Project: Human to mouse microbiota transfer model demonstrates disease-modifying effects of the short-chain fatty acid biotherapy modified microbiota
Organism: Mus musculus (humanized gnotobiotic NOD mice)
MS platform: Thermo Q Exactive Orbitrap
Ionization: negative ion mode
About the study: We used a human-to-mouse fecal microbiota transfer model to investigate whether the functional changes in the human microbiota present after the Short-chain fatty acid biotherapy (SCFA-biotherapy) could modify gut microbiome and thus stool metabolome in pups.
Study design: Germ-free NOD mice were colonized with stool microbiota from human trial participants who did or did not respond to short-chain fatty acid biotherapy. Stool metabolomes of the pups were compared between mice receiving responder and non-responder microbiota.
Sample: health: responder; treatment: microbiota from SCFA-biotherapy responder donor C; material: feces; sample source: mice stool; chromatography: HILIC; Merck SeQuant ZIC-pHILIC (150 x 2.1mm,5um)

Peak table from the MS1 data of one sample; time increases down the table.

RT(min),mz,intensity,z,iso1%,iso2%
7.19,331.249,2.4e5,-,-,-
7.22,166.054,5.4e5,-,-,-
7.22,207.086,2.2e5,-,-,-
7.28,150.989,3.0e5,-,-,-
7.30,176.037,2.4e5,-,-,-
7.33,172.061,3.4e5,-,-,-
7.34,202.072,2.2e5,-,-,-
7.36,157.123,3.6e5,-,-,-
7.37,245.565,6.7e5,-,-,-
7.37,175.061,2.2e5,-,-,-
7.39,531.299,4.9e5,-,-,-
7.40,159.030,2.5e5,-,-,-
7.42,157.051,2.6e5,-,-,-
7.42,557.328,2.4e5,-,-,-
7.43,94.980,1.7e6,-,-,-
7.43,211.134,4.0e5,-,-,-
7.43,221.154,3.9e5,-,-,-
7.43,289.127,3.6e5,-,-,-
7.43,198.041,2.6e5,-,-,-
7.45,143.108,7.4e5,-,-,-
7.45,330.113,5.3e5,-,-,-
7.45,284.268,3.4e5,-,-,-
7.46,207.012,5.9e5,-,-,-
7.46,294.179,5.4e5,-,-,-
7.46,114.056,2.7e5,-,-,-
7.46,322.116,2.6e5,-,-,-
7.48,315.098,4.7e5,-,-,-
7.49,514.324,2.3e6,1,25,-
7.49,107.036,6.9e5,-,-,-
7.49,109.040,5.6e5,-,-,-
7.49,145.051,5.4e5,-,-,-
7.49,231.033,4.4e5,-,-,-
7.49,605.405,4.2e5,-,-,-
7.49,281.632,3.3e5,-,-,-
7.49,468.237,2.3e5,-,-,-
7.51,536.265,6.8e5,-,-,-
7.51,227.071,4.2e5,-,-,-
7.52,487.306,1.1e6,-,-,-
7.54,317.640,1.2e6,-,-,-
7.54,239.564,1.1e6,-,-,-
7.54,911.500,1.1e6,-,-,-
7.54,570.303,1.1e6,-,-,-
7.54,115.076,1.0e6,-,-,-
7.54,1019.633,7.9e5,-,-,-
7.54,330.134,7.8e5,-,-,-
7.54,591.318,7.3e5,-,-,-
7.54,292.997,6.5e5,-,-,-
7.54,425.249,6.0e5,-,-,-
7.55,298.133,2.2e6,-,-,-
7.55,331.623,1.8e6,-,-,-
7.55,116.934,1.6e6,-,-,-
7.55,294.148,1.5e6,-,-,-
7.55,325.132,1.3e6,-,-,-
7.55,675.304,1.0e6,-,-,-
7.55,583.293,8.4e5,-,-,-
7.55,229.155,7.9e5,-,-,-
7.55,565.283,7.7e5,-,-,-
7.55,485.325,7.5e5,-,-,-
7.55,281.129,7.3e5,-,-,-
7.55,410.229,7.1e5,-,-,-
7.55,112.985,6.0e5,-,-,-
7.55,299.056,5.8e5,-,-,-
7.55,239.129,4.7e5,-,-,-
7.57,611.256,2.3e6,-,-,-
7.57,941.509,2.0e6,-,-,-
7.57,234.109,1.8e6,-,-,-
7.57,403.097,1.5e6,-,-,-
7.57,485.220,1.2e6,-,-,-
7.57,203.129,1.2e6,-,-,-
7.57,295.657,1.0e6,-,-,-
7.57,285.062,9.9e5,-,-,-
7.57,499.305,9.6e5,-,-,-
7.57,287.611,9.5e5,-,-,-
7.57,277.998,8.9e5,-,-,-
7.57,471.241,8.6e5,-,-,-
7.57,589.302,5.7e5,-,-,-
7.58,462.299,2.3e6,-,-,-
7.58,123.902,1.6e6,-,-,-
7.58,409.222,1.3e6,-,-,-
7.58,273.170,1.1e6,-,-,-
7.58,381.191,1.0e6,-,-,-
7.58,385.234,9.3e5,-,-,-
7.58,494.695,7.9e5,-,-,-
7.58,505.352,6.5e5,-,-,-
7.60,436.283,2.5e6,-,-,-
7.60,232.060,1.6e6,-,-,-
7.60,287.129,1.3e6,-,-,-
7.60,318.142,1.3e6,-,-,-
7.60,221.083,1.3e6,-,-,-
7.60,465.320,1.2e6,-,-,-
7.61,503.336,1.8e6,-,-,-
7.61,246.044,1.5e6,-,-,-
7.61,552.769,1.5e6,-,-,-
7.61,274.002,1.4e6,-,-,-
7.63,395.097,2.5e6,-,-,-
7.63,204.091,2.3e6,-,-,-
7.63,289.092,2.2e6,-,-,-
7.63,478.293,2.2e6,-,-,-
7.63,273.076,2.1e6,-,-,-
7.63,350.124,2.0e6,-,-,-
7.63,267.087,1.9e6,-,-,-
7.63,150.097,1.8e6,-,-,-
7.63,353.087,1.8e6,-,-,-
7.63,376.103,1.7e6,-,-,-
7.63,247.082,1.6e6,-,-,-
7.63,359.076,1.6e6,-,-,-
7.63,189.032,1.4e6,-,-,-
7.63,352.104,1.3e6,-,-,-
7.64,405.265,2.6e6,-,-,-
7.64,380.135,2.6e6,-,-,-
7.64,257.147,2.5e6,-,-,-
7.64,225.077,2.5e6,-,-,-
7.64,295.102,2.3e6,-,-,-
7.64,200.093,2.2e6,-,-,-
7.64,143.035,2.2e6,-,-,-
7.64,301.107,2.2e6,-,-,-
7.64,255.088,2.1e6,-,-,-
7.64,546.273,2.0e6,-,-,-
7.64,119.017,2.0e6,-,-,-
7.64,233.093,2.0e6,-,-,-
7.64,322.093,2.0e6,-,-,-
7.64,235.061,1.8e6,-,-,-
7.64,466.292,1.8e6,-,-,-
7.64,414.088,1.8e6,-,-,-
7.64,227.139,1.7e6,-,-,-
7.64,336.108,1.7e6,-,-,-
7.64,276.088,1.7e6,-,-,-
7.64,141.019,1.7e6,-,-,-
7.64,301.056,1.7e6,-,-,-
7.64,318.098,1.6e6,-,-,-
7.64,293.150,1.6e6,-,-,-
7.64,512.268,1.6e6,-,-,-
7.64,333.640,1.6e6,-,-,-
7.64,476.276,1.5e6,-,-,-
7.64,340.103,1.5e6,-,-,-
7.64,126.056,1.5e6,-,-,-
7.64,391.178,1.5e6,-,-,-
7.64,174.097,1.5e6,-,-,-
7.64,493.161,1.5e6,-,-,-
7.64,281.140,1.4e6,-,-,-
7.64,233.044,1.4e6,-,-,-
7.64,230.103,1.3e6,-,-,-
7.64,196.070,1.1e6,-,-,-
7.66,337.092,2.6e6,-,-,-
7.66,202.018,2.5e6,-,-,-
7.66,180.066,2.5e6,-,-,-
7.66,345.098,2.5e6,-,-,-
7.66,381.228,2.5e6,-,-,-
7.66,377.196,2.5e6,-,-,-
7.66,311.077,2.4e6,-,-,-
7.66,496.269,2.4e6,-,-,-
7.66,159.030,2.4e6,-,-,-
7.66,201.077,2.4e6,-,-,-
7.66,343.102,2.3e6,-,-,-
7.66,214.072,2.3e6,-,-,-
7.66,280.059,2.3e6,-,-,-
7.66,327.217,2.2e6,-,-,-
7.66,348.109,2.2e6,-,-,-
7.66,266.067,2.2e6,-,-,-
7.66,299.128,2.2e6,-,-,-
7.66,135.045,2.1e6,-,-,-
7.66,351.217,2.1e6,-,-,-
7.66,139.040,2.1e6,-,-,-
7.66,278.103,2.1e6,-,-,-
7.66,321.110,2.1e6,-,-,-
7.66,274.039,2.1e6,-,-,-
7.66,317.087,2.1e6,-,-,-
7.66,301.093,2.1e6,-,-,-
7.66,528.263,2.1e6,-,-,-
7.66,305.088,2.0e6,-,-,-
7.66,224.608,2.0e6,-,-,-
7.66,154.051,2.0e6,-,-,-
7.66,277.071,2.0e6,-,-,-
7.66,286.093,2.0e6,-,-,-
7.66,427.233,2.0e6,-,-,-
7.66,293.067,2.0e6,-,-,-
7.66,128.035,1.9e6,-,-,-
7.66,306.098,1.9e6,-,-,-
7.66,355.102,1.9e6,-,-,-
7.66,265.144,1.9e6,-,-,-
7.66,349.202,1.9e6,-,-,-
7.66,115.040,1.8e6,-,-,-
7.66,237.077,1.8e6,-,-,-
7.66,377.086,1.8e6,-,-,-
7.66,226.108,1.8e6,-,-,-
7.66,233.103,1.7e6,-,-,-
7.66,200.056,1.7e6,-,-,-
7.66,258.098,1.7e6,-,-,-
7.66,322.115,1.7e6,-,-,-
7.66,195.076,1.7e6,-,-,-
7.66,266.103,1.7e6,-,-,-
7.66,295.130,1.7e6,-,-,-
7.66,236.092,1.6e6,-,-,-
7.66,306.157,1.6e6,-,-,-
7.66,229.108,1.6e6,-,-,-
7.66,279.099,1.6e6,-,-,-
7.66,389.164,1.5e6,-,-,-
7.66,253.083,1.5e6,-,-,-
7.66,255.123,1.5e6,-,-,-
7.66,201.114,1.5e6,-,-,-
7.66,366.119,1.5e6,-,-,-
7.66,215.093,1.4e6,-,-,-
7.66,394.114,1.4e6,-,-,-
7.66,216.078,1.4e6,-,-,-
7.66,320.114,1.4e6,-,-,-
7.66,140.072,1.4e6,-,-,-
7.66,237.088,1.4e6,-,-,-
7.66,421.161,1.4e6,-,-,-
7.66,131.035,1.4e6,-,-,-
7.66,298.094,1.3e6,-,-,-
7.66,161.045,1.3e6,-,-,-
7.66,365.135,1.2e6,-,-,-
7.67,327.099,2.6e6,-,-,-
7.67,225.088,2.6e6,-,-,-
7.67,167.035,2.6e6,-,-,-
7.67,247.119,2.6e6,-,-,-
7.67,155.035,2.5e6,-,-,-
7.67,292.083,2.4e6,-,-,-
7.67,182.046,2.4e6,-,-,-
7.67,235.028,2.4e6,-,-,-
7.67,223.109,2.4e6,-,-,-
7.67,183.066,2.3e6,-,-,-
7.67,186.077,2.3e6,-,-,-
7.67,197.093,2.3e6,-,-,-
7.67,427.129,2.3e6,-,-,-
7.67,233.066,2.3e6,-,-,-
7.67,150.056,2.2e6,-,-,-
7.67,209.082,2.2e6,-,-,-
7.67,290.103,2.2e6,-,-,-
7.67,195.086,2.2e6,-,-,-
7.67,170.082,2.1e6,-,-,-
7.67,282.097,2.0e6,-,-,-
7.67,547.277,2.0e6,-,-,-
7.67,289.165,2.0e6,-,-,-
7.67,114.056,2.0e6,-,-,-
7.67,244.082,1.9e6,-,-,-
7.67,221.093,1.9e6,-,-,-
7.67,313.092,1.9e6,-,-,-
7.67,261.113,1.8e6,-,-,-
7.67,300.109,1.7e6,-,-,-
7.67,265.071,1.7e6,-,-,-
7.67,153.056,1.7e6,-,-,-
7.67,137.024,1.7e6,-,-,-
7.67,283.066,1.6e6,-,-,-
7.67,367.212,1.6e6,-,-,-
7.67,145.050,1.6e6,-,-,-
7.67,354.118,1.5e6,-,-,-
7.67,413.084,1.5e6,-,-,-
7.67,170.046,1.5e6,-,-,-
7.67,243.051,1.5e6,-,-,-
7.67,328.103,1.5e6,-,-,-
7.67,195.032,1.5e6,-,-,-
7.67,284.114,1.5e6,-,-,-
7.67,87.009,1.4e6,-,-,-
7.67,123.045,1.4e6,-,-,-
7.67,189.077,1.4e6,-,-,-
7.67,290.069,1.4e6,-,-,-
7.67,207.067,1.3e6,-,-,-
7.67,329.086,1.1e6,-,-,-
7.67,260.057,1.1e6,-,-,-
7.69,609.145,2.6e6,-,-,-
7.69,168.067,2.3e6,-,-,-
7.69,231.135,2.2e6,-,-,-
7.69,221.012,2.2e6,-,-,-
7.69,222.077,2.0e6,-,-,-
7.69,255.051,1.9e6,-,-,-
7.69,450.224,1.8e6,-,-,-
7.69,350.088,1.7e6,-,-,-
7.69,303.072,1.5e6,-,-,-
7.69,284.078,1.4e6,-,-,-
7.69,654.300,1.4e6,-,-,-
7.69,217.108,1.3e6,-,-,-
7.70,171.030,2.6e6,-,-,-
7.70,186.023,1.9e6,-,-,-
7.70,168.030,1.3e6,-,-,-
7.72,332.044,2.2e6,-,-,-
7.73,285.062,1.2e6,-,-,-
7.73,114.936,8.7e5,-,-,-
7.73,217.035,7.3e5,-,-,-
7.73,489.238,6.0e5,-,-,-
7.75,637.138,6.5e5,-,-,-
7.75,219.078,5.7e5,-,-,-
7.75,206.046,5.3e5,-,-,-
7.75,356.099,4.7e5,-,-,-
7.77,309.146,5.3e5,-,-,-
7.78,134.037,5.9e5,-,-,-
7.78,217.017,3.3e5,-,-,-
7.80,249.088,1.8e6,-,-,-
7.80,365.084,4.9e5,-,-,-
7.80,198.049,4.2e5,-,-,-
7.80,96.970,2.9e5,-,-,-
7.81,245.059,1.0e6,-,-,-
7.81,380.099,7.4e5,-,-,-
7.81,281.126,6.7e5,-,-,-
7.81,256.094,5.7e5,-,-,-
7.81,403.150,3.9e5,-,-,-
7.81,267.099,3.7e5,-,-,-
7.81,287.023,2.7e5,-,-,-
7.83,491.125,2.2e6,1,27,-
7.83,166.014,9.1e5,-,-,-
7.83,315.108,9.0e5,-,-,-
7.83,625.797,4.9e5,-,-,-
7.83,184.044,4.6e5,-,-,-
7.83,240.099,3.9e5,-,-,-
7.84,190.018,1.2e6,-,-,-
7.84,181.069,1.0e6,-,-,-
7.84,459.129,5.1e5,-,-,-
7.84,361.161,4.9e5,-,-,-
7.84,137.035,4.8e5,-,-,-
7.84,246.134,4.0e5,-,-,-
7.84,473.362,3.9e5,-,-,-
7.84,363.178,3.7e5,-,-,-
7.86,277.217,4.7e5,-,-,-
7.86,138.020,4.3e5,-,-,-
7.87,165.037,1.3e6,-,-,-
7.87,363.146,7.2e5,-,-,-
7.87,360.109,6.5e5,-,-,-
7.87,197.013,5.2e5,-,-,-
7.87,457.368,5.2e5,-,-,-
7.87,230.148,4.2e5,-,-,-
7.87,111.045,3.9e5,-,-,-
7.87,390.049,2.4e5,-,-,-
7.89,188.093,1.7e6,-,-,-
7.89,129.056,1.4e6,-,-,-
7.89,253.108,1.1e6,-,-,-
7.89,280.236,8.6e5,-,-,-
7.89,189.055,7.2e5,-,-,-
7.89,218.067,5.7e5,-,-,-
7.89,183.078,5.6e5,-,-,-
7.89,207.588,4.6e5,-,-,-
7.89,182.037,4.2e5,-,-,-
7.89,430.135,3.6e5,-,-,-
7.89,318.150,2.9e5,-,-,-
7.90,453.100,8.3e5,-,-,-
7.90,254.114,6.4e5,-,-,-
7.90,149.047,5.7e5,-,-,-
7.90,201.077,4.8e5,-,-,-
7.90,299.092,4.3e5,-,-,-
7.90,85.029,3.5e5,-,-,-
7.90,193.060,3.1e5,-,-,-
7.92,349.002,1.3e6,-,-,-
7.92,241.217,1.1e6,-,-,-
7.92,228.033,6.0e5,-,-,-
7.92,625.295,5.8e5,-,-,-
7.92,106.042,4.8e5,-,-,-
7.92,164.072,4.5e5,-,-,-
7.92,351.156,4.4e5,-,-,-
7.92,218.013,4.3e5,-,-,-
7.92,377.134,3.9e5,-,-,-
7.93,349.152,1.3e6,-,-,-
7.93,262.086,8.6e5,-,-,-
7.93,288.156,6.0e5,-,-,-
7.93,261.098,5.8e5,-,-,-
7.93,191.083,5.4e5,-,-,-
7.93,203.035,5.1e5,-,-,-
7.93,226.083,3.6e5,-,-,-
7.93,229.119,3.1e5,-,-,-
7.95,187.038,1.6e6,-,-,-
7.95,240.060,7.5e5,-,-,-
7.95,173.997,5.8e5,-,-,-
7.95,234.088,5.5e5,-,-,-
7.95,401.108,4.4e5,-,-,-
7.95,233.045,3.9e5,-,-,-
7.95,281.113,3.8e5,-,-,-
7.95,340.139,3.6e5,-,-,-
7.96,293.176,9.1e5,-,-,-
7.96,251.103,9.0e5,-,-,-
7.96,201.023,7.0e5,-,-,-
7.96,174.097,4.8e5,-,-,-
7.96,277.119,4.2e5,-,-,-
7.96,151.007,4.1e5,-,-,-
7.96,433.160,3.7e5,-,-,-
7.96,315.072,3.5e5,-,-,-
7.96,122.029,3.4e5,-,-,-
7.96,267.147,3.4e5,-,-,-
7.96,218.093,3.3e5,-,-,-
7.98,165.079,1.7e6,-,-,-
7.98,157.062,8.7e5,-,-,-
7.98,165.027,8.1e5,-,-,-
7.98,397.171,6.3e5,-,-,-
7.98,163.040,5.8e5,-,-,-
7.98,379.175,4.2e5,-,-,-
7.98,317.086,4.0e5,-,-,-
7.98,271.094,3.6e5,-,-,-
7.98,383.098,3.1e5,-,-,-
7.99,123.902,1.2e6,-,-,-
7.99,256.236,6.1e5,-,-,-
7.99,326.088,4.9e5,-,-,-
7.99,274.093,4.3e5,-,-,-
7.99,201.088,4.1e5,-,-,-
7.99,233.032,3.9e5,-,-,-
7.99,164.035,3.5e5,-,-,-
7.99,677.494,3.1e5,-,-,-
7.99,332.062,3.0e5,-,-,-
8.01,634.297,4.0e5,-,-,-
8.01,223.072,3.4e5,-,-,-
8.01,317.135,2.8e5,-,-,-
8.01,275.059,2.5e5,-,-,-
8.02,414.087,1.8e6,2,65,-
8.02,266.089,1.2e6,-,-,-
